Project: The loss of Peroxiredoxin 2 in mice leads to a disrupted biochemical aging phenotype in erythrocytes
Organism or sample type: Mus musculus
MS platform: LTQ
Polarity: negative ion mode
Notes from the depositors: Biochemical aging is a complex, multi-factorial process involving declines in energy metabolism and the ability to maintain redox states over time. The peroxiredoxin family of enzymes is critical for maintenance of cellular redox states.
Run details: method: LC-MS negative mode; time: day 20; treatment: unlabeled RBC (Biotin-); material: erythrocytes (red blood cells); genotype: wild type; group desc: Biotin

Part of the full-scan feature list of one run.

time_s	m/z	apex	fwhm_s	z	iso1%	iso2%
41	474.7	2.0e4	2	-	-	-
41	508.5	2.0e4	3	-	-	-
41	240.9	2.0e4	2	-	-	-
41	709.9	1.9e4	4	1	65	-
41	433.7	1.9e4	5	-	-	-
41	483.7	1.9e4	3	-	-	-
41	519.4	1.9e4	3	-	-	-
41	554.4	1.9e4	3	-	-	-
41	584.4	1.8e4	3	-	-	-
41	592.5	1.8e4	2	-	-	-
41	617.7	1.8e4	2	-	-	-
41	564.3	1.7e4	4	-	-	-
41	490.5	1.7e4	2	-	-	-
41	814.5	1.6e4	3	-	-	-
41	625.4	1.6e4	4	-	-	-
41	320.6	1.6e4	4	-	-	-
41	204.9	1.6e4	1	-	-	-
41	439.6	1.5e4	2	-	-	-
41	595.4	1.5e4	3	-	-	-
41	829.8	1.4e4	4	-	-	-
41	458.0	1.4e4	6	-	-	-
41	334.1	1.4e4	5	-	-	-
41	145.0	5.3e5	4	-	-	-
41	161.0	3.5e5	5	1	4	9
41	244.8	2.3e5	4	1	6	10
41	228.8	1.9e5	2	-	-	-
41	328.6	1.1e5	2	-	-	-
41	344.6	1.0e5	2	-	-	-
41	350.6	9.1e4	2	1	15	18
41	366.7	7.0e4	2	-	-	-
41	450.5	6.1e4	2	1	36	-
41	472.6	4.8e4	2	1	25	-
41	382.6	4.5e4	2	-	-	-
41	388.7	4.2e4	2	1	17	-
41	466.6	4.1e4	2	1	25	-
41	334.6	4.0e4	2	-	-	-
41	633.4	3.7e4	3	-	-	-
41	500.6	3.7e4	2	-	-	-
41	534.3	3.6e4	3	-	-	-
41	412.6	3.6e4	4	-	-	-
41	428.4	3.6e4	2	1	45	-
41	634.3	3.2e4	2	-	-	-
41	404.7	3.1e4	2	1	38	-
41	442.6	3.1e4	2	-	-	-
41	556.5	3.1e4	3	-	-	-
41	343.9	3.0e4	3	-	-	-
41	572.4	2.9e4	2	-	-	-
41	518.4	2.6e4	3	-	-	-
41	480.9	2.5e4	2	1	39	-
41	408.7	2.5e4	3	-	-	-
41	458.5	2.5e4	4	-	-	-
41	360.8	2.4e4	2	-	-	-
41	448.8	2.4e4	4	-	-	-
41	566.3	2.4e4	3	1	52	-
41	540.5	2.3e4	3	1	49	-
41	400.7	2.3e4	2	-	-	-
41	488.6	2.3e4	3	-	-	-
41	486.3	2.2e4	5	-	-	-
41	582.4	2.2e4	4	-	-	-
41	605.3	2.2e4	2	-	-	-
41	650.4	2.2e4	3	-	-	-
41	657.5	2.1e4	3	1	51	-
41	484.7	2.1e4	4	-	-	-
41	533.7	2.1e4	3	-	-	-
41	538.7	2.1e4	5	1	42	-
41	652.9	2.1e4	4	-	-	-
41	618.4	2.1e4	2	-	-	-
41	488.0	2.1e4	3	-	-	-
41	477.7	2.1e4	2	-	-	-
41	613.3	2.1e4	2	-	-	-
41	559.2	2.0e4	3	-	-	-
41	639.5	2.0e4	3	-	-	-
41	468.6	2.0e4	4	-	-	-
41	568.4	2.0e4	2	-	-	-
41	671.1	2.0e4	2	-	-	-
41	482.7	1.9e4	3	-	-	-
41	548.4	1.9e4	3	-	-	-
41	387.9	1.9e4	4	-	-	-
41	427.7	1.9e4	2	-	-	-
41	585.6	1.9e4	2	-	-	-
41	666.1	1.9e4	3	-	-	-
41	583.6	1.9e4	2	-	-	-
41	447.8	1.9e4	4	-	-	-
41	615.5	1.9e4	5	-	-	-
41	411.7	1.9e4	2	-	-	-
41	228.1	1.9e4	4	-	-	-
41	444.7	1.9e4	4	-	-	-
41	561.8	1.8e4	2	-	-	-
41	689.2	1.8e4	4	-	-	-
41	604.2	1.8e4	2	-	-	-
41	581.0	1.8e4	4	-	-	-
41	524.4	1.8e4	2	-	-	-
41	505.9	1.8e4	3	-	-	-
41	189.1	1.8e4	4	-	-	-
41	676.2	1.7e4	5	-	-	-
41	624.5	1.7e4	4	-	-	-
41	678.5	1.7e4	5	-	-	-
41	147.1	1.7e4	2	-	-	-
41	406.6	1.7e4	3	-	-	-
41	455.8	1.6e4	5	-	-	-
41	665.3	1.6e4	3	-	-	-
41	602.2	1.6e4	2	-	-	-
41	622.3	1.6e4	2	-	-	-
41	529.7	1.6e4	5	-	-	-
41	593.8	1.5e4	4	-	-	-
41	546.4	1.5e4	4	-	-	-
41	446.6	1.5e4	4	-	-	-
41	497.7	1.5e4	3	-	-	-
41	443.9	1.5e4	5	-	-	-
41	807.3	1.5e4	2	-	-	-
41	677.1	1.5e4	3	-	-	-
41	522.4	1.5e4	4	-	-	-
41	653.7	1.5e4	3	-	-	-
41	543.8	1.5e4	5	-	-	-
41	579.8	1.5e4	3	-	-	-
41	361.9	1.5e4	4	-	-	-
41	422.9	1.4e4	4	-	-	-
41	895.7	1.4e4	3	1	70	-
41	565.5	1.4e4	3	-	-	-
42	260.8	8.9e4	2	-	-	-
42	266.8	8.8e4	2	-	-	-
42	305.0	5.2e4	5	-	-	-
42	212.6	3.9e4	4	-	-	-
42	550.5	3.9e4	2	1	30	-
42	129.1	3.5e4	4	-	-	-
42	491.7	3.5e4	4	1	47	-
42	282.8	3.1e4	4	-	-	-
42	360.5	2.6e4	4	-	-	-
42	426.0	2.5e4	2	-	-	-
42	649.7	2.5e4	2	-	-	-
42	366.1	2.4e4	3	-	-	-
42	675.3	2.3e4	4	-	-	-
42	535.7	2.3e4	3	-	-	-
42	501.9	2.2e4	3	-	-	-
42	559.5	2.1e4	5	-	-	-
42	656.5	2.1e4	3	-	-	-
42	496.6	2.1e4	3	-	-	-
42	537.6	2.0e4	4	-	-	-
42	513.6	2.0e4	4	-	-	-
42	504.6	1.9e4	3	-	-	-
42	489.7	1.8e4	2	-	-	-
42	737.4	1.8e4	5	-	-	-
42	546.6	1.8e4	3	1	53	-
42	647.6	1.7e4	2	-	-	-
42	548.6	1.7e4	6	-	-	-
42	664.1	1.7e4	3	-	-	-
42	576.7	1.7e4	4	-	-	-
42	288.9	1.7e4	2	-	-	-
42	272.3	1.7e4	4	-	-	-
42	346.9	1.6e4	5	-	-	-
42	651.8	1.6e4	3	-	-	-
42	621.6	1.6e4	4	-	-	-
42	704.9	1.6e4	2	-	-	-
42	640.5	1.6e4	4	-	-	-
42	262.9	1.6e4	6	-	-	-
42	626.5	1.6e4	3	-	-	-
42	673.0	1.5e4	3	1	58	-
42	619.4	1.5e4	2	-	-	-
42	571.9	1.5e4	4	-	-	-
42	436.8	1.5e4	5	-	-	-
42	512.5	1.5e4	6	-	-	-
42	495.7	1.5e4	3	-	-	-
42	499.8	1.5e4	3	-	-	-
42	701.1	1.4e4	3	-	-	-
42	573.9	1.4e4	3	-	-	-
42	468.0	1.4e4	3	-	-	-
42	545.6	1.4e4	4	-	-	-
42	569.7	1.4e4	4	-	-	-
42	319.7	1.4e4	5	-	-	-
42	494.5	1.4e4	2	-	-	-
42	124.1	3.0e4	5	-	-	-
42	222.1	2.9e4	4	-	-	-
42	284.9	2.5e4	5	-	-	-
42	507.0	2.3e4	3	-	-	-
42	591.7	2.3e4	2	-	-	-
42	437.7	2.0e4	3	1	34	-
42	575.8	2.0e4	5	-	-	-
42	588.1	2.0e4	3	1	49	-
42	578.2	1.9e4	5	-	-	-
42	694.6	1.9e4	4	1	62	-
42	503.7	1.8e4	4	-	-	-
42	781.5	1.8e4	3	-	-	-
42	368.8	1.8e4	6	-	-	-
42	570.6	1.7e4	5	-	-	-
42	375.8	1.6e4	4	-	-	-
42	752.8	1.6e4	4	-	-	-
42	557.8	1.6e4	4	-	-	-
42	536.8	1.6e4	4	-	-	-
42	515.7	1.5e4	4	-	-	-
42	758.7	1.5e4	5	-	-	-
42	741.8	1.5e4	2	-	-	-
42	532.7	1.5e4	4	-	-	-
42	719.0	1.5e4	2	-	-	-
42	622.8	1.4e4	2	-	-	-
42	820.1	1.4e4	4	-	-	-
42	185.2	2.5e5	3	-	-	-
42	269.1	6.0e4	4	-	-	-
42	229.9	5.4e4	3	-	-	-
42	268.0	4.2e4	4	-	-	-
42	231.1	3.2e4	3	-	-	-
42	276.1	3.0e4	3	-	-	-
42	578.8	3.0e4	3	-	-	-
42	511.0	2.5e4	2	-	-	-
42	452.8	2.5e4	6	-	-	-
42	475.7	2.4e4	3	-	-	-
42	575.2	2.1e4	5	-	-	-
42	183.1	2.0e4	4	-	-	-
42	556.8	1.9e4	3	-	-	-
42	607.9	1.9e4	5	-	-	-
42	801.5	1.8e4	2	1	64	-
42	577.6	1.8e4	4	-	-	-
42	493.7	1.7e4	4	-	-	-
42	744.4	1.6e4	3	-	-	-
42	738.3	1.6e4	2	1	66	-
42	539.6	1.6e4	2	-	-	-
42	734.4	1.6e4	3	-	-	-
42	592.9	1.5e4	3	-	-	-
42	648.7	1.5e4	3	-	-	-
42	890.3	1.5e4	3	-	-	-
42	224.2	1.5e4	4	-	-	-
42	662.6	1.5e4	2	-	-	-
42	764.0	1.4e4	2	-	-	-
42	330.9	1.4e4	6	-	-	-
42	558.6	1.4e4	5	-	-	-
43	186.1	1.1e6	3	1	7	3
43	270.0	1.6e5	3	1	10	-
43	232.1	1.3e5	3	1	11	-
43	373.1	8.7e4	2	1	21	-
43	179.1	6.5e4	3	-	-	-
43	372.1	4.6e4	4	-	-	-
43	469.6	4.5e4	4	1	32	-
43	395.1	4.3e4	2	-	-	-
43	307.9	4.2e4	4	-	-	-
43	453.7	3.7e4	4	-	-	-
43	184.3	3.4e4	3	-	-	-
43	432.9	3.0e4	4	-	-	-
43	555.7	2.3e4	5	-	-	-
43	516.9	2.1e4	3	-	-	-
43	616.7	2.0e4	3	-	-	-
43	323.8	2.0e4	3	-	-	-
43	313.9	1.9e4	3	-	-	-
43	485.7	1.8e4	5	-	-	-
43	225.1	1.7e4	3	-	-	-
43	478.8	1.7e4	5	-	-	-
43	553.4	1.7e4	4	-	-	-
43	407.9	1.6e4	6	-	-	-
43	722.7	1.6e4	3	-	-	-
43	716.7	1.6e4	2	-	-	-
43	666.7	1.5e4	4	-	-	-
43	329.8	1.5e4	5	-	-	-
43	755.6	1.4e4	3	-	-	-
43	393.9	1.4e4	5	-	-	-
43	168.2	1.4e4	2	-	-	-
43	925.7	1.4e4	3	-	-	-
43	291.1	1.4e4	5	-	-	-
43	150.9	3.0e5	6	1	6	-
43	285.9	1.3e5	3	1	16	16
43	411.0	6.6e4	3	-	-	-
43	353.8	3.7e4	4	-	-	-
43	292.0	3.3e4	5	-	-	-
43	385.7	3.1e4	3	1	27	-
43	252.0	3.0e4	3	-	-	-
43	410.0	2.3e4	3	-	-	-
43	407.7	2.2e4	4	-	-	-
43	494.8	2.2e4	3	-	-	-
43	413.2	2.0e4	2	-	-	-
43	568.0	1.5e4	1	-	-	-
43	743.2	1.5e4	2	-	-	-
43	225.9	1.4e4	2	-	-	-
43	635.9	1.4e4	3	-	-	-
44	369.8	5.7e4	4	-	-	-
44	391.8	2.0e4	4	-	-	-
44	431.7	1.7e4	5	-	-	-
44	678.0	1.6e4	6	-	-	-
44	594.7	1.6e4	3	-	-	-
44	507.6	1.6e4	4	-	-	-
44	260.2	1.5e4	3	-	-	-
44	331.8	2.0e4	3	-	-	-
45	167.1	1.4e4	4	-	-	-
45	173.1	4.5e4	4	1	19	-
46	328.1	3.3e4	3	-	-	-
46	130.2	1.9e4	3	-	-	-
46	154.1	1.6e4	3	-	-	-
46	306.1	4.4e5	2	1	13	-
46	344.0	2.4e4	3	-	-	-
46	152.9	1.4e4	3	-	-	-
47	355.1	4.0e4	3	1	18	-
47	207.9	2.2e4	3	1	16	13
47	225.9	1.5e4	3	-	-	-
48	346.1	6.7e4	3	1	14	4
49	311.9	1.5e4	3	1	15	-
49	228.0	1.8e5	3	1	15	7
49	457.1	1.8e4	2	1	30	19
57	263.8	4.4e4	3	1	12	3
58	107.1	1.4e5	129	-	-	-
66	151.1	3.5e5	3	1	7	6
73	455.0	7.6e4	2	1	25	10
73	168.0	6.8e4	2	1	14	-
74	229.8	1.5e4	2	1	23	-
75	135.1	2.8e4	3	-	-	-
79	661.8	3.6e5	1	1	22	5
84	218.1	5.5e4	2	1	14	3
84	133.2	7.6e5	2	1	7	-
84	194.8	3.1e4	2	1	11	-
84	179.0	2.1e4	2	1	17	-
92	138.1	4.5e4	2	-	-	-
108	435.0	3.7e4	2	1	27	7
113	172.2	5.5e5	2	1	10	1
113	233.8	2.0e4	2	1	13	-
113	345.0	1.4e4	2	1	20	-
114	171.4	4.4e4	2	-	-	-
116	435.0	1.6e4	2	1	25	9
129	208.2	1.9e6	2	1	13	1
129	417.0	2.5e5	2	1	26	5
129	416.3	6.7e4	2	-	-	-
129	625.8	4.4e4	2	1	36	9
129	254.0	4.1e4	2	-	-	-
129	253.4	1.6e4	2	-	-	-
129	624.9	1.5e4	2	-	-	-
133	359.2	1.8e4	2	1	25	2
173	274.9	1.5e4	2	1	12	-
173	122.9	1.3e5	220	-	-	-
173	245.8	1.6e4	2	1	27	5
174	198.1	2.5e6	2	1	12	29
174	396.8	1.2e5	2	1	35	-
174	259.7	1.1e5	2	1	16	-
174	398.8	7.2e4	2	1	25	19
174	243.8	3.7e4	2	1	17	-
174	261.7	3.6e4	2	1	11	-
174	258.6	1.7e4	2	-	-	-
188	242.1	4.1e5	2	1	13	-
188	244.0	3.8e5	2	1	10	1
188	486.7	3.3e4	2	1	31	-
188	303.6	1.8e4	2	-	-	-
188	484.6	1.7e4	2	1	36	-
188	305.7	1.6e4	2	1	12	-
225	106.5	1.8e4	6	-	-	-
244	158.3	3.4e6	3	1	8	1
244	157.5	5.8e5	2	-	-	-
244	204.1	3.3e4	2	1	10	8
244	219.9	2.1e4	2	1	14	-
244	156.5	4.6e4	3	-	-	-
244	317.6	1.9e4	30	-	-	-
247	143.2	5.8e4	3	-	-	-
247	664.3	1.6e4	2	1	36	16
255	106.5	2.4e4	12	-	-	-
263	512.2	9.1e4	2	1	27	10
263	228.8	2.0e4	49	1	17	-
267	347.9	4.7e4	2	1	17	5
276	106.4	2.7e4	10	-	-	-
276	211.2	1.8e4	2	1	26	-
277	157.1	7.1e4	2	-	-	-
280	293.2	2.2e5	2	1	20	3
281	243.2	2.8e5	2	1	13	2
283	375.0	1.7e4	2	1	21	11
285	305.1	3.7e4	2	1	23	-
288	424.8	3.9e4	2	1	10	-
288	362.9	2.2e4	1	1	16	-
289	311.1	1.9e4	2	1	33	-
290	145.0	5.4e4	128	-	-	-
290	299.3	1.7e4	2	1	19	11
291	313.1	5.5e4	2	1	20	-
296	190.3	6.5e6	2	1	11	2
296	189.5	1.7e6	2	-	-	-
296	236.1	3.6e4	2	1	16	-
296	381.1	3.5e4	2	1	33	3
296	250.9	1.8e4	2	-	-	-
296	380.2	1.7e4	2	-	-	-
296	188.6	1.8e5	2	-	-	-
296	257.2	1.9e4	2	1	29	-
296	106.4	3.8e4	3	-	-	-
296	187.4	1.8e4	2	-	-	-
297	171.2	4.8e4	2	-	-	-
297	297.2	2.5e4	2	1	28	-
300	645.1	2.1e4	2	1	34	-
301	474.7	6.3e4	2	1	10	-
301	412.9	2.8e4	2	1	11	-
301	339.2	1.6e4	2	-	-	-
301	277.2	1.9e4	2	-	-	-
303	257.2	1.5e4	2	1	25	-
304	407.4	1.8e4	3	1	23	-
304	447.2	1.4e4	2	1	32	-
304	271.2	4.1e4	1	1	13	-
304	279.2	2.8e4	2	-	-	-
304	291.9	2.5e4	2	-	-	-
304	211.2	1.6e4	2	-	-	-
305	339.2	6.2e4	2	1	23	-
306	330.6	2.0e4	2	-	-	-
306	377.8	3.7e4	2	1	22	-
306	206.3	1.4e4	2	-	-	-
307	341.2	2.5e4	3	1	19	16
307	277.1	3.1e5	2	1	17	-
307	338.7	1.5e5	1	1	15	-
307	337.8	1.7e4	2	-	-	-
308	185.2	2.9e4	11	-	-	-
308	149.1	3.4e4	2	-	-	-
308	194.1	2.8e4	2	1	18	-
308	353.2	1.4e4	2	-	-	-
308	249.2	2.3e5	2	1	18	-
308	310.9	1.8e5	2	1	17	-
